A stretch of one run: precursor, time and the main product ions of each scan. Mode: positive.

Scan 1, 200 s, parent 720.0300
strong (>30%): 371.2281 183.1527 240.1382 156.0769 668.3963 116.0688
medium (5-30%): 298.1767 353.2190 211.1461 468.2783 581.3655 441.2176 650.3915 295.1401 370.1675 110.0702 327.1672 202.1169

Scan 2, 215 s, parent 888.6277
strong (>30%): 286.1759 183.1484 211.1449
medium (5-30%): 191.1176 120.0772 807.9701 348.1576 240.1254 129.1015 385.2351 287.1751 216.1350 451.9456 276.1287 731.3395 220.1162 495.7743 221.1176

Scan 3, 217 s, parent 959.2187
strong (>30%): 286.1770
medium (5-30%): 211.1440 287.1777 183.1485 189.1223 184.1521
weak (<5%): 858.3947 171.1124 858.6666 385.2430 143.1174 805.1306 858.9119 729.3673 859.1573 859.3985 288.1827

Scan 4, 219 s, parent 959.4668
strong (>30%): 286.1767 183.1509
medium (5-30%): 211.1454 287.1756 385.2426 289.1879 858.9255 787.8648 184.1509 830.8694 887.6493
weak (<5%): 189.1276 190.1451 859.1608 809.8839 476.7641 831.3610 378.1670

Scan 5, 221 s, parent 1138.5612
strong (>30%): 286.1773 211.1431
medium (5-30%): 183.1495 287.1738 1010.2357 1067.2522 1098.3879 82.9448 461.2502 1038.0093 1067.9980 107.9679 766.1531 197.1341 967.4711 1005.2418 233.1645 1037.8429

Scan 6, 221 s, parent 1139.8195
strong (>30%): 286.1760
medium (5-30%): 211.1464 287.1759 1067.7666 1010.7361 1067.2769
weak (<5%): 1068.0037 1009.4812 189.1202 1139.8340 156.9862 592.2878 814.7994 161.0912 1067.5144 1075.9911 1074.5297 513.7890

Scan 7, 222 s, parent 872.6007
strong (>30%): 286.1756 157.1327
medium (5-30%): 287.1794 183.1504 211.1432 129.1014 244.0924 428.2146 189.1246 185.1292 385.2402 240.1362 226.0810
weak (<5%): 158.1364 521.7857 86.0951 680.3203 284.1612

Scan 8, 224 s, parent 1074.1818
strong (>30%): 286.1759
medium (5-30%): 287.1803 211.1439 183.1500 979.1249 978.8030 939.7580 212.1500 945.7850
weak (<5%): 813.0238 846.0543 401.2427 774.6669 979.4802 896.0988 940.4412 940.7650 868.3885

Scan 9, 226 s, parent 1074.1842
strong (>30%): 286.1769 211.1466
medium (5-30%): 287.1792 189.1218 183.1508 386.2582 244.0964 884.3978 213.1588 212.1389 896.0601 197.1269 133.0779 973.4496 337.0565 783.7336 940.4420 874.1923

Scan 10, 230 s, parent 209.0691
strong (>30%): 209.0709 191.0612
medium (5-30%): 173.0467 155.0393 102.9703 133.0720 166.0734 105.0360 136.0824 207.0247 132.0637 159.9869
weak (<5%): 147.0276

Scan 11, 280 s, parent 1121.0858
strong (>30%): 226.1193 183.1500 211.1432 410.2409 473.2373 268.1647 453.2455 245.1307 340.1625 1038.0488
medium (5-30%): 318.1451 465.2142 578.2981 217.1325 198.1230 566.3279 889.5619 480.3191

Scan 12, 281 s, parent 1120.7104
strong (>30%): 226.1166 211.1444 410.2388 183.1501 473.2372 245.1281 120.0796 318.1462
medium (5-30%): 453.2456 436.2568 268.1650 578.2991 217.1318 198.1236 566.3324 340.1847 480.3165 683.3685

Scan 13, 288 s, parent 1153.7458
strong (>30%): 226.1194 410.2413 584.3109 584.8089 566.3355 453.2476 340.1724 211.1484 473.2448 367.2308 318.1451 183.1487 268.1651 437.2169 678.3964
medium (5-30%): 169.0964 245.1286 776.4564

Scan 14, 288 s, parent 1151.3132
strong (>30%): 226.1185 211.1437 410.2393 183.1502 268.1675 340.1675 473.2392 677.3889 367.2343 566.3301 584.3077 245.1275 776.4658 169.0980 942.4883 465.2130 324.2263 344.1968

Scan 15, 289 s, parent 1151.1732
strong (>30%): 226.1202 183.1499 410.2426 211.1460 268.1654 473.2405 566.3310 584.3049 889.5499 578.2946 942.4927 217.1337 340.1672 677.3934 245.1303 584.8074 453.2478 233.1301

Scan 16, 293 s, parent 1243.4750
strong (>30%): 226.1199 410.2412 268.1649 183.1464 566.3280 340.1636 367.2341 453.2438 480.3217 584.3080 318.1463 889.5461 211.1463 473.2392
medium (5-30%): 942.4995 1168.6121 682.8666 299.2034

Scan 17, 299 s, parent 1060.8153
strong (>30%): 226.1193 211.1440 183.1514 436.2564 323.1706 339.1984 198.1229
medium (5-30%): 354.1783 470.2419 226.1544 110.0702 946.5330 905.4828 598.2984 862.4803 624.3658 511.2935 309.1553

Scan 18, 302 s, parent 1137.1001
strong (>30%): 226.1180 211.1458 183.1483 198.1241 323.1723
medium (5-30%): 245.1279 209.0926 367.2303 226.1536 436.2532 410.2410 217.1303 453.2462 257.1225 233.1303 470.2429 697.3812 889.5576

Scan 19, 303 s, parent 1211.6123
strong (>30%): 226.1198 211.1450 183.1490
medium (5-30%): 436.2493 169.0945 410.2367 511.2921 340.1586 578.3040 323.1711 624.3725 453.2402 268.1654 598.2985 1143.6456 327.1631 367.2315 473.2346

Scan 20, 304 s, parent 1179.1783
strong (>30%): 226.1191 436.2580 211.1418 323.1710 533.3088 624.3670 341.1844
medium (5-30%): 183.1518 511.2850 309.1582 227.1145 169.0991 1060.6196 201.1228 354.1898 1173.3844 245.1288 887.4825

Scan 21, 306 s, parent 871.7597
strong (>30%): 226.1193 211.1446 183.1485 354.1729
medium (5-30%): 245.1280 340.1606 198.1258 453.2487 436.2523 227.1033 136.0755 282.1815 339.2008 129.1013 120.0785 624.3740 260.1070 816.8875

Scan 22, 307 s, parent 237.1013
strong (>30%): 237.1007
medium (5-30%): 219.0893 201.0793 183.0676
weak (<5%): 178.1205 202.0837 184.0751 119.0187 148.0018 180.0796 136.1075 131.0072 220.0940 167.0199 219.2093 221.0868 194.1295 203.1072

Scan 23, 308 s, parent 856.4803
strong (>30%): 226.1184 211.1429
medium (5-30%): 198.1259 183.1481 181.0975 323.1752 598.2990 354.1757 197.1286 753.4454 327.1673 436.2586 574.8343 507.2202 511.2833 240.0980 640.3631 233.1348

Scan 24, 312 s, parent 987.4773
strong (>30%): 226.1191 183.1504 211.1421 354.1770 453.2524 323.1738
medium (5-30%): 282.1787 598.3019 507.2248 470.2434 327.1693 101.0694 245.1303 227.1208 697.3615 436.2484 624.3754 511.2876

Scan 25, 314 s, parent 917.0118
strong (>30%): 226.1189 183.1480 323.1701 211.1434 511.2816 453.2450 169.1319 327.1667 198.1277
medium (5-30%): 217.1331 436.2559 354.1789 339.2001 444.2378 129.1000 120.0809 762.4402 422.2384

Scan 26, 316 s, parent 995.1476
strong (>30%): 226.1184 183.1484 211.1464 436.2547
medium (5-30%): 354.1809 323.1684 578.2930 268.1667 169.1312 624.3764 399.2225 511.2844 217.1361 309.1574 245.1280 577.2961 566.3255 598.3313

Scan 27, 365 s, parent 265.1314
strong (>30%): 265.1324 247.1234
medium (5-30%): 229.1139 211.1041 230.1163 248.1215
weak (<5%): 106.0772 110.0388 213.0670 162.9648 172.1445 145.0112 253.2990 183.0298 231.0808 199.0071

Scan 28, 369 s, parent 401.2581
strong (>30%): 265.1337 247.1223
medium (5-30%): 266.1357 229.1126 283.1415 211.1035 309.1786 249.1507
weak (<5%): 133.0634 375.9664 245.0984 247.0856 357.2357 122.0362 268.2601 399.0670 288.1484 333.9667

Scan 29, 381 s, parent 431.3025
strong (>30%): 223.0486 112.0278 275.1536 331.1790 349.1909
medium (5-30%): 167.0237 293.1659 203.1110 131.0006 257.1428 294.1932 149.0130 103.0230 332.1809 239.1305 276.1514 121.0333 183.1728

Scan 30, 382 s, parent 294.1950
strong (>30%): 275.1534 149.0112 167.0233 223.0500
medium (5-30%): 257.1399 239.1290 131.0017 276.1536 112.9918 185.0323 112.0284 277.1570 201.1844 107.0851 247.1174 100.9893 258.1477 118.9961

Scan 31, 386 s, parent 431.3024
strong (>30%): 223.0476 275.1521 331.1783 349.1913 203.1105 167.0238 112.0272 294.1919
medium (5-30%): 293.1641 149.0115 257.1414 350.1950 332.1827 294.6964 257.2110 239.1339 183.1711 131.0021

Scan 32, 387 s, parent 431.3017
strong (>30%): 223.0495 275.1523 349.1885 167.0227 331.1794 112.0278 293.1642 149.0125
medium (5-30%): 131.0012 294.1945 239.1322 257.1426 203.1146 350.1965 183.1727 332.1785 276.1516 224.0543

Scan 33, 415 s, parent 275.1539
strong (>30%): 275.1521
medium (5-30%): 257.1420 239.1318 240.1316 258.1492
weak (<5%): 151.0291 241.1608 233.1032 205.0384 243.0792 201.0843 159.0356 257.2082 179.1688 167.0261 133.9663 177.1497 221.0758

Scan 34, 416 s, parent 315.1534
strong (>30%): 275.1530 257.1440
medium (5-30%): 293.1647 239.1312 276.1559 149.0570 271.1022 309.1409 294.1678 291.1237 255.1074 179.0547 311.1838 147.1167 258.1451
weak (<5%): 205.0700 273.1227 174.9908

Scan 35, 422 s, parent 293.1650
strong (>30%): 275.1534 293.1652 257.1422
medium (5-30%): 276.1602 239.1281
weak (<5%): 258.1628 95.0825 277.1776 275.2578 240.1363 161.1181 235.0836 268.0937 215.0588 237.1208 227.9755 239.0569 277.1512

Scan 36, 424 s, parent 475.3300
strong (>30%): 275.1524 293.1641
medium (5-30%): 257.1428 276.1599 239.1300 257.3144
weak (<5%): 337.0925 318.9937 341.1939 205.0783 258.1506 294.1636 303.1848 275.0565 295.1653 346.7736 309.0855 309.1357

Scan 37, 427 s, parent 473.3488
strong (>30%): 223.0489 217.1268 303.1832 359.2103 112.0277 377.2233 167.0225
medium (5-30%): 322.2259 131.0019 149.0108 321.1941 304.1861 121.0338 360.2110 322.7314 285.1763 378.2300 267.1642

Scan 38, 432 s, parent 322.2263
strong (>30%): 303.1830 167.0222 149.0129 131.0000
medium (5-30%): 285.2436 223.0454 285.1697 112.0260 304.1858 267.1637 301.1671 286.2461 268.1696 150.9875 300.1349 305.1980 150.0204 95.0845

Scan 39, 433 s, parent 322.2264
strong (>30%): 303.1843 167.0211 285.1746
medium (5-30%): 223.0484 149.0101 131.0015 267.1617 185.0316 304.1837 285.2515 168.0264 211.2040 229.2197 112.0273 95.0840 286.1735
weak (<5%): 112.9913 224.0544

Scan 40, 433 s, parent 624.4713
strong (>30%): 325.2346 622.0291 322.2262
medium (5-30%): 217.1270 322.7278 359.2109 326.2371 223.0488 377.2216 540.0049
weak (<5%): 303.1849 323.2313 226.1323 112.0281 285.2433 167.0224

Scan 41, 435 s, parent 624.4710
strong (>30%): 622.0278 325.2351
medium (5-30%): 540.0076 322.2262 217.1273
weak (<5%): 477.9928 326.2385 322.7284 393.9732 558.0193 303.1859 475.9931 377.2225 455.9887 359.2086 541.0087

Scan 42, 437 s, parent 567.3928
strong (>30%): 303.1851 301.1673
medium (5-30%): 567.3886 285.1750 283.1586 321.1953 302.1761 359.2085 267.1623 265.1448 284.1602 304.1871 357.2345
weak (<5%): 341.2001 375.2395 149.0166 100.9973 413.8069

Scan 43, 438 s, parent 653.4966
strong (>30%): 325.2357 351.2502
medium (5-30%): 352.2547 326.2388 335.2386
weak (<5%): 323.2555 349.2343 329.1974 335.7405 322.2266 194.1167 230.1364 368.2211

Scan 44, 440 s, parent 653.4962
strong (>30%): 325.2350 351.2505
medium (5-30%): 352.2533 326.2383
weak (<5%): 194.1152 348.2422 230.1359 322.2263 327.2408 311.1876 217.1260 335.7359

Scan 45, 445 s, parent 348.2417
strong (>30%): 329.2014 311.1896
medium (5-30%): 223.0489 149.0129 293.1779 312.1853 167.0241 237.2213 330.2083 131.0024 294.1803 121.1049 131.0328 131.0969 189.0444 152.9651 333.1972 165.0116

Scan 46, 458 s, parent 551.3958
strong (>30%): 337.2038 374.2578 374.7595 319.1939
medium (5-30%): 167.0225 355.2132 206.1248 243.1420 338.2094 130.9992 263.2369 197.1199 320.2046 149.0138 337.2714 93.0692 223.0453 375.2555

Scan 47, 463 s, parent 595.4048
strong (>30%): 335.1898 317.1787
medium (5-30%): 336.1945 318.1849
weak (<5%): 301.1996 353.1909 337.1939

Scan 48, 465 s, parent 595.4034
strong (>30%): 335.1907 317.1801
medium (5-30%): 336.1938 318.1803
weak (<5%): 353.2035 301.2011 337.2016

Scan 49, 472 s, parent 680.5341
strong (>30%): 353.2664
medium (5-30%): 350.2574 231.1431 354.2694 350.7591
weak (<5%): 223.0495 387.2423 112.0274 351.2573

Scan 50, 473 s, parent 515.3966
strong (>30%): 223.0501 231.1445 331.2159 112.0290 350.2581
medium (5-30%): 387.2422 149.0117 405.2587 388.2510 167.0240 375.2598 350.7608 130.9987 314.2019 333.2343 332.2239 295.1909 241.0569

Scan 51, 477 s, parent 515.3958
strong (>30%): 331.2182 223.0483 231.1431 350.2591 313.2056 387.2430 149.0109
medium (5-30%): 112.0283 167.0247 131.0011 405.2510 332.2166 349.2255 313.2726 121.0337 240.1444 295.1971 314.2143

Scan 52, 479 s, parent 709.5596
strong (>30%): 379.2824 353.2673
medium (5-30%): 380.2866 354.2708
weak (<5%): 381.2891 355.2727 363.2669

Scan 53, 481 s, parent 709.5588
strong (>30%): 353.2670 379.2820
medium (5-30%): 380.2846 354.2715
weak (<5%): 355.2741

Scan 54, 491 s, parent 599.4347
strong (>30%): 337.2061
medium (5-30%): 319.1960 338.2065 355.2162 320.2022
weak (<5%): 356.2167 321.2260 357.2477 339.2089 357.2191

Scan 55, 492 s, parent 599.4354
strong (>30%): 337.2048
medium (5-30%): 319.1937 355.2163 338.2129 334.1808
weak (<5%): 256.0759 303.2212 357.2199 244.1234 356.2206 320.1988 265.2520 341.7415 339.2072 382.1907 338.3137 322.2826 337.1596

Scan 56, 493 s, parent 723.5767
strong (>30%): 379.2831 367.2823 380.2857
medium (5-30%): 365.1055 369.2102 368.2853 381.2952 366.2746 181.9455 184.0738 366.1091 375.2263 329.9454 413.3170 279.0167 155.1408 541.4922 355.2088

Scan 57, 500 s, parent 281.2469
strong (>30%): 134.0969
medium (5-30%): 135.1152 210.1305 119.0834 201.0871 109.1269 109.0723 124.0880 211.1361 202.8760 223.0957 124.1198 151.9434 182.0650 242.9919 105.0668 161.1338

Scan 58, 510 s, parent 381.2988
strong (>30%): 189.0058 185.0124 174.9902 203.0202 191.0032 167.0372 170.9963 181.0520 199.0269 157.0173 142.9996 131.0014
medium (5-30%): 169.0284 153.0197 149.0098 140.9875 172.9894 337.1684

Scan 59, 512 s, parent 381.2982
strong (>30%): 189.0060 174.9914 185.0111 170.9951
medium (5-30%): 203.0195 199.0266 153.0210 191.0025 187.0068 157.0173 181.0517 167.0377 149.0109 131.0018 172.9893 163.0256 156.9786 144.9944

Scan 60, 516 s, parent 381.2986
strong (>30%): 189.0069 381.2960 174.9912 170.9958 131.0003 185.0111 176.9860 153.0224 203.0223 187.0052 156.9781 181.0528 191.0025 157.0127
medium (5-30%): 199.0271 171.0314 149.0109 161.0113

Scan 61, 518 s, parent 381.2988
strong (>30%): 189.0053 174.9907 185.0118 170.9948 199.0265 203.0215 187.0061 142.9990 176.9870 161.0097 157.0179
medium (5-30%): 191.0007 195.0705 381.2985 131.0011 197.0651 159.0109 145.0181

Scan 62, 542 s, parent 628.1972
strong (>30%): 355.0705 299.0615 285.0105 223.0628
medium (5-30%): 303.0195 359.0288 225.0426 357.0683 371.1076 286.0101 281.0523 356.0733 341.0172 149.0438 372.1021 300.0630 373.0791 167.0551

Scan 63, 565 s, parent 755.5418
strong (>30%): 184.0734
medium (5-30%): 361.2745 505.3447 233.1733 175.1393 563.3794 429.2822 117.0909 447.2977 617.5117 387.2305 679.4508
weak (<5%): 622.4160 621.4158 314.2029 89.0567 313.1936 564.3940

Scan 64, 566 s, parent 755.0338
strong (>30%): 184.0737
medium (5-30%): 389.2517 361.2728 331.2141 621.4310 447.2913 162.9094 505.3264 452.3595 123.1275 205.1943 563.3781 448.2948 175.1259
weak (<5%): 117.0918 184.9023 157.1012 613.5460

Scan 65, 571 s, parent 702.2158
strong (>30%): 355.0690 184.0742 299.0640 223.0633 359.0294 285.0091
medium (5-30%): 356.0716 429.0909 225.0442 167.0526 266.9994 357.0670 300.0683 341.0174 373.0821 361.0258 371.1006 281.0546

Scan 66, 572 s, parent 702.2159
strong (>30%): 355.0680 184.0744 299.0625 359.0289 223.0650 356.0727 285.0108
medium (5-30%): 225.0462 371.1062 281.0501 429.0887 360.0303 357.0677 297.0833 266.9992 303.0226 373.0792 341.0162

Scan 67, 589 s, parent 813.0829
strong (>30%): 184.0728
medium (5-30%): 679.4514 448.2995 447.2903 563.3847 680.4696 175.1335 796.5449 115.0721 505.3413 99.0806 313.2046 621.4211 622.4147 255.1571 270.7105 561.3500 185.0731

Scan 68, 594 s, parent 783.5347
strong (>30%): 184.0726
medium (5-30%): 475.2834 649.4188 417.2502 533.3297 591.3747 765.4944 117.0978 157.1209 203.1265 400.2577 320.2173 115.0743 602.4431 184.1767 534.3016 631.4429 762.5258

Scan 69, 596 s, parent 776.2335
strong (>30%): 355.0719 299.0634 359.0309 223.0639 356.0742
medium (5-30%): 429.0919 371.1061 361.0248 285.0127 225.0439 373.0883 357.0701 430.0909 372.0992 297.0818 281.0502 360.0332 300.0597

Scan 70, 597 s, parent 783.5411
strong (>30%): 184.0728
medium (5-30%): 781.1847 356.0733 176.1378 591.3750 175.1352 357.0657 765.5204 320.2118 291.2138 395.2667 224.0677 229.1952 204.1286 215.1783 86.0999 299.0602 305.0202

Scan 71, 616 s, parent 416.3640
strong (>30%): 151.0750
medium (5-30%): 191.1065 416.3663 177.0927 152.0800 150.0689 205.1212
weak (<5%): 163.1152 123.0847 163.0765 135.0819 122.0711 173.0986 95.0839 164.0818 149.0973 147.0859 176.0899

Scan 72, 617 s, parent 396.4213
strong (>30%): 396.4195
medium (5-30%): 144.1399 196.0529 334.9072 184.0709 322.2570 175.0079 247.1244 228.2379 322.1106

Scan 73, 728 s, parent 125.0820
strong (>30%): 107.0621 123.0906
medium (5-30%): 110.0710 106.0605 84.0626 109.0526

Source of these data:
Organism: Homo sapiens
Acquired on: maXis
Study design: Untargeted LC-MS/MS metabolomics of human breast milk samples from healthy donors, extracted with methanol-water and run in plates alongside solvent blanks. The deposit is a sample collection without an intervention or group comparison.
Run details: material: breast milk; clinical group: healthy; method: positive ESI, C18 RP-UPLC, maXis Impact, 10 uL injection; extract: methanol-water (4:1)
Repository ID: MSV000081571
